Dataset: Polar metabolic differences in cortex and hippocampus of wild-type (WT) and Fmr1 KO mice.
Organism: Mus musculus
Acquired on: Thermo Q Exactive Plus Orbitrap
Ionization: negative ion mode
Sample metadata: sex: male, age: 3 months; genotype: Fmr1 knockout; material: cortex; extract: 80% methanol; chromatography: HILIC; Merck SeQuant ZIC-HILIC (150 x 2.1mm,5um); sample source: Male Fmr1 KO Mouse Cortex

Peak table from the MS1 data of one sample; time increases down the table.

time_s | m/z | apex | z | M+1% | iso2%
557 | 598.141 | 4.4e4 | - | - | -
557 | 296.087 | 4.1e4 | - | - | -
557 | 534.983 | 3.2e4 | - | - | -
557 | 621.086 | 3.1e4 | - | - | -
558 | 280.104 | 2.1e5 | 1 | 15 | -
558 | 345.023 | 2.0e5 | - | - | -
558 | 444.103 | 1.9e5 | 1 | 16 | -
558 | 261.038 | 6.6e4 | - | - | -
558 | 268.086 | 6.4e4 | - | - | -
558 | 251.004 | 6.1e4 | - | - | -
558 | 461.047 | 5.6e4 | - | - | -
558 | 112.984 | 4.7e4 | - | - | -
558 | 86.023 | 4.3e4 | - | - | -
558 | 324.011 | 3.5e4 | - | - | -
558 | 363.037 | 3.2e4 | - | - | -
558 | 294.006 | 3.0e4 | - | - | -
558 | 283.256 | 2.9e4 | - | - | -
558 | 380.945 | 1.2e5 | 1 | 10 | -
558 | 328.981 | 4.1e4 | - | - | -
558 | 511.037 | 3.3e4 | - | - | -
558 | 450.102 | 3.3e4 | - | - | -
560 | 85.028 | 2.3e5 | - | - | -
560 | 90.970 | 1.2e5 | - | - | -
560 | 113.023 | 8.2e4 | - | - | -
560 | 172.957 | 7.1e4 | - | - | -
560 | 100.039 | 4.4e4 | - | - | -
560 | 671.077 | 4.4e4 | - | - | -
560 | 138.019 | 3.6e4 | - | - | -
560 | 119.034 | 3.5e4 | - | - | -
560 | 188.100 | 3.4e4 | - | - | -
560 | 477.078 | 3.3e4 | - | - | -
560 | 109.076 | 3.2e4 | - | - | -
560 | 220.147 | 3.1e4 | - | - | -
560 | 413.026 | 3.1e4 | - | - | -
560 | 317.110 | 3.0e4 | - | - | -
560 | 248.957 | 5.6e4 | - | - | -
560 | 295.031 | 4.4e4 | - | - | -
560 | 628.119 | 3.4e4 | - | - | -
561 | 103.039 | 2.1e5 | - | - | -
561 | 317.028 | 7.3e4 | - | - | -
561 | 91.039 | 4.5e4 | - | - | -
561 | 345.042 | 4.3e4 | - | - | -
561 | 185.056 | 3.7e4 | - | - | -
561 | 295.020 | 3.1e4 | - | - | -
561 | 476.075 | 2.3e5 | - | - | -
562 | 360.016 | 2.0e5 | - | - | -
562 | 169.993 | 1.1e5 | - | - | -
562 | 203.067 | 8.8e4 | - | - | -
562 | 74.992 | 5.1e4 | - | - | -
562 | 303.053 | 4.8e4 | - | - | -
562 | 331.992 | 4.3e4 | - | - | -
562 | 206.163 | 3.5e4 | - | - | -
562 | 135.044 | 3.4e4 | - | - | -
562 | 125.096 | 3.3e4 | - | - | -
562 | 445.123 | 3.1e4 | - | - | -
562 | 421.123 | 3.0e4 | - | - | -
563 | 233.078 | 1.5e5 | - | - | -
563 | 464.048 | 6.1e4 | - | - | -
564 | 242.078 | 5.6e4 | - | - | -
564 | 192.022 | 4.9e4 | - | - | -
564 | 369.022 | 3.8e4 | - | - | -
564 | 328.970 | 3.5e4 | - | - | -
564 | 198.954 | 3.0e4 | - | - | -
564 | 258.038 | 2.0e5 | - | - | -
565 | 101.023 | 3.0e5 | 1 | 8 | -
565 | 243.027 | 2.9e5 | - | - | -
565 | 229.083 | 8.6e4 | - | - | -
565 | 173.008 | 8.2e4 | - | - | -
565 | 171.040 | 7.2e4 | - | - | -
565 | 310.010 | 6.2e4 | - | - | -
565 | 340.995 | 5.1e4 | - | - | -
565 | 154.946 | 5.1e4 | - | - | -
565 | 83.013 | 4.1e4 | - | - | -
565 | 154.013 | 3.7e4 | - | - | -
565 | 234.062 | 3.1e4 | - | - | -
566 | 303.013 | 1.1e5 | - | - | -
567 | 164.115 | 3.5e4 | - | - | -
567 | 400.990 | 4.2e4 | - | - | -
567 | 223.046 | 3.6e4 | - | - | -
568 | 361.018 | 3.4e5 | 1 | 12 | -
568 | 228.028 | 1.0e5 | - | - | -
568 | 379.028 | 8.6e4 | - | - | -
568 | 161.993 | 7.3e4 | - | - | -
568 | 377.013 | 7.2e4 | - | - | -
568 | 326.935 | 6.8e4 | - | - | -
568 | 257.114 | 5.8e4 | - | - | -
568 | 146.081 | 5.2e4 | - | - | -
568 | 110.999 | 4.8e4 | - | - | -
568 | 325.078 | 4.6e4 | - | - | -
568 | 189.131 | 4.1e4 | - | - | -
568 | 173.118 | 4.0e4 | - | - | -
568 | 420.964 | 3.8e4 | - | - | -
568 | 370.031 | 3.4e4 | - | - | -
568 | 347.018 | 3.2e4 | - | - | -
569 | 517.038 | 1.8e5 | 1 | 15 | -
569 | 421.039 | 7.2e4 | - | - | -
570 | 217.989 | 1.4e5 | - | - | -
570 | 488.060 | 1.3e5 | 1 | 18 | -
570 | 260.089 | 8.9e4 | - | - | -
570 | 139.993 | 3.4e4 | - | - | -
570 | 140.028 | 3.3e4 | - | - | -
570 | 156.066 | 3.3e4 | - | - | -
570 | 481.167 | 3.2e4 | - | - | -
570 | 439.050 | 3.1e4 | - | - | -
570 | 421.006 | 1.1e5 | - | - | -
571 | 259.971 | 1.8e5 | - | - | -
571 | 173.016 | 1.3e5 | - | - | -
571 | 89.020 | 5.8e4 | - | - | -
571 | 429.021 | 5.1e4 | - | - | -
571 | 437.034 | 4.5e4 | - | - | -
571 | 93.016 | 3.8e4 | - | - | -
571 | 618.004 | 3.7e4 | - | - | -
571 | 287.995 | 3.6e4 | - | - | -
571 | 386.956 | 3.5e4 | - | - | -
571 | 138.019 | 2.9e4 | - | - | -
571 | 231.027 | 6.6e4 | - | - | -
573 | 109.040 | 2.4e5 | - | - | -
573 | 145.050 | 1.9e5 | - | - | -
573 | 90.008 | 1.5e5 | - | - | -
573 | 459.032 | 1.3e5 | - | - | -
573 | 140.005 | 1.2e5 | - | - | -
573 | 171.066 | 1.1e5 | - | - | -
573 | 82.029 | 1.0e5 | - | - | -
573 | 120.056 | 7.1e4 | - | - | -
573 | 108.019 | 6.8e4 | - | - | -
573 | 577.060 | 6.4e4 | 1 | 21 | -
573 | 463.115 | 5.3e4 | - | - | -
573 | 122.024 | 4.9e4 | - | - | -
573 | 388.066 | 4.9e4 | - | - | -
573 | 201.113 | 4.6e4 | - | - | -
573 | 425.039 | 4.3e4 | - | - | -
573 | 396.115 | 4.1e4 | - | - | -
573 | 406.048 | 4.1e4 | - | - | -
573 | 238.128 | 3.0e4 | - | - | -
574 | 357.948 | 9.9e4 | - | - | -
574 | 813.959 | 5.8e4 | - | - | -
574 | 192.990 | 5.4e4 | - | - | -
574 | 175.115 | 3.6e4 | - | - | -
574 | 364.945 | 3.3e4 | - | - | -
574 | 229.023 | 3.1e4 | - | - | -
574 | 298.024 | 4.7e4 | - | - | -
575 | 116.071 | 2.4e5 | - | - | -
575 | 209.030 | 1.5e5 | - | - | -
575 | 145.013 | 1.3e5 | - | - | -
575 | 138.979 | 1.2e5 | - | - | -
575 | 297.956 | 1.1e5 | - | - | -
575 | 500.931 | 8.5e4 | 1 | 12 | -
575 | 377.922 | 8.5e4 | - | - | -
575 | 240.038 | 5.9e4 | - | - | -
575 | 715.982 | 5.4e4 | - | - | -
575 | 288.997 | 4.5e4 | - | - | -
575 | 476.985 | 3.9e4 | - | - | -
575 | 79.956 | 3.6e4 | - | - | -
575 | 455.926 | 3.3e4 | - | - | -
576 | 279.945 | 7.4e4 | - | - | -
577 | 96.964 | 2.7e5 | - | - | -
577 | 335.966 | 1.5e5 | - | - | -
577 | 176.927 | 1.2e5 | - | - | -
577 | 574.962 | 8.3e4 | - | - | -
577 | 141.008 | 6.7e4 | - | - | -
577 | 307.008 | 5.9e4 | - | - | -
577 | 269.091 | 5.4e4 | - | - | -
577 | 686.124 | 5.3e4 | 1 | 18 | -
577 | 201.051 | 4.6e4 | - | - | -
577 | 113.060 | 3.3e4 | - | - | -
577 | 275.945 | 3.0e4 | - | - | -
577 | 314.881 | 7.0e4 | - | - | -
577 | 404.054 | 6.3e4 | - | - | -
578 | 96.963 | 1.0e5 | - | - | -
578 | 96.958 | 9.9e4 | - | - | -
578 | 234.914 | 5.5e4 | - | - | -
578 | 255.913 | 3.9e4 | - | - | -
578 | 328.994 | 3.5e4 | - | - | -
578 | 227.129 | 3.4e4 | - | - | -
580 | 230.015 | 2.9e5 | - | - | -
580 | 179.988 | 1.3e5 | - | - | -
580 | 159.065 | 1.3e5 | - | - | -
580 | 672.939 | 9.4e4 | - | - | -
580 | 231.016 | 8.8e4 | - | - | -
580 | 455.912 | 3.1e4 | - | - | -
580 | 359.912 | 6.0e4 | - | - | -
581 | 176.927 | 2.2e5 | - | - | -
581 | 194.936 | 2.1e5 | - | - | -
581 | 194.954 | 1.8e5 | - | - | -
581 | 176.941 | 1.8e5 | - | - | -
581 | 433.943 | 1.5e5 | - | - | -
581 | 531.920 | 1.1e5 | - | - | -
581 | 555.866 | 9.3e4 | - | - | -
581 | 133.007 | 8.5e4 | - | - | -
581 | 194.858 | 5.6e4 | - | - | -
581 | 216.916 | 5.3e4 | - | - | -
581 | 239.993 | 5.0e4 | - | - | -
581 | 110.035 | 4.4e4 | - | - | -
581 | 424.966 | 4.4e4 | - | - | -
581 | 469.862 | 4.1e4 | - | - | -
581 | 176.919 | 3.9e4 | - | - | -
581 | 221.983 | 3.5e4 | - | - | -
581 | 237.902 | 3.4e4 | - | - | -
581 | 696.886 | 3.4e4 | - | - | -
581 | 303.095 | 3.3e4 | - | - | -
